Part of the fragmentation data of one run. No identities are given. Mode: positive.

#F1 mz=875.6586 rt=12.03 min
146.994 (91), 173.079 (84), 203.066 (79), 269.213 (109), 289.137 (121), 307.967 (77), 386.226 (86), 483.347 (89), 661.479 (93), 705.625 (87), 763.615 (97), 772.389 (112), 809.630 (83), 840.910 (114), 872.596 (108), 873.084 (78), 873.633 (295), 875.653 (999)

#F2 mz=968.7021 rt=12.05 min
153.093 (120), 223.059 (117), 226.941 (108), 240.054 (126), 347.262 (108), 367.236 (146), 395.218 (112), 433.173 (116), 491.434 (129), 534.203 (107), 575.397 (108), 600.494 (109), 659.448 (117), 688.008 (134), 756.379 (125), 899.705 (999), 900.700 (448), 968.711 (181)

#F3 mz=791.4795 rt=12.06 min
137.058 (149), 198.973 (999), 216.995 (136), 299.211 (172), 420.274 (246), 509.238 (146), 510.221 (134), 523.045 (133), 576.500 (151), 589.132 (154), 594.498 (136), 637.479 (141), 722.573 (136), 722.621 (327), 723.537 (138), 723.627 (206), 743.598 (141), 791.480 (824)

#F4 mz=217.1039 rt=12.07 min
174.092 (65), 176.115 (139), 177.109 (122), 217.103 (999)

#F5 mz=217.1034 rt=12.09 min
119.062 (75), 131.086 (67), 147.100 (50), 161.109 (52), 174.097 (74), 176.117 (102), 190.154 (69), 200.058 (64), 215.116 (52), 217.104 (999)

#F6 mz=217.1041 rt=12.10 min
120.047 (92), 132.055 (133), 145.079 (165), 159.063 (106), 162.065 (115), 162.103 (132), 174.137 (157), 184.084 (98), 215.165 (164), 217.102 (999)

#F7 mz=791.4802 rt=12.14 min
158.950 (54), 173.090 (58), 176.997 (78), 198.973 (999), 199.976 (54), 299.198 (54), 351.021 (52), 391.218 (54), 463.158 (55), 517.284 (55), 527.220 (56), 537.251 (89), 540.890 (64), 575.511 (152), 576.499 (62), 722.630 (94), 789.466 (125), 791.483 (712)

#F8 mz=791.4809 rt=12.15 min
160.986 (56), 176.995 (62), 194.996 (54), 198.974 (999), 199.985 (74), 216.990 (51), 255.051 (55), 268.879 (50), 299.167 (50), 319.032 (58), 390.031 (71), 419.287 (71), 509.213 (52), 515.278 (156), 537.256 (78), 575.489 (105), 789.466 (164), 791.485 (817)

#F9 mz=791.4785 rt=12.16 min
118.963 (72), 198.973 (925), 200.978 (84), 204.026 (70), 216.992 (109), 247.247 (74), 254.995 (64), 352.141 (87), 487.244 (91), 507.365 (67), 509.220 (138), 509.246 (100), 510.211 (80), 515.276 (76), 536.249 (68), 575.496 (86), 789.471 (155), 791.479 (999)

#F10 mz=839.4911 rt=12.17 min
146.986 (156), 173.078 (232), 216.927 (160), 230.996 (148), 267.028 (368), 270.992 (234), 307.094 (146), 433.940 (163), 448.774 (177), 472.757 (166), 476.098 (141), 523.948 (153), 575.493 (205), 583.266 (242), 584.245 (163), 601.014 (143), 613.492 (407), 839.479 (999)

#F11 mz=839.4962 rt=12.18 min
146.987 (124), 184.063 (125), 267.023 (200), 270.986 (105), 321.924 (109), 355.785 (110), 355.851 (110), 453.763 (113), 458.681 (106), 484.751 (135), 575.499 (294), 576.506 (120), 583.257 (271), 614.420 (104), 614.470 (140), 668.987 (134), 783.584 (157), 839.485 (999)

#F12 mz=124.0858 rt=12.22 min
122.099 (216), 124.084 (999)

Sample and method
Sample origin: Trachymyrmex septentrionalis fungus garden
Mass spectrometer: maXis
Study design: Fungus garden extracts from Trachymyrmex septentrionalis ant colonies were profiled by LC-MS/MS to test an ion identity networking workflow. The design is observational across colonies, with methanol blanks and a standard mix.
Sample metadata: extract: dichloromethane-methanol 2:1; latitude and longitude as deposited: 39.71 N, 74.56 W; material: fungus garden; method: reverse phase C18, ESI positive, maXis Q-TOF
Study: IIN - Fungus-growing T. septentrionalis Gardens Extracts LC-MS/MS
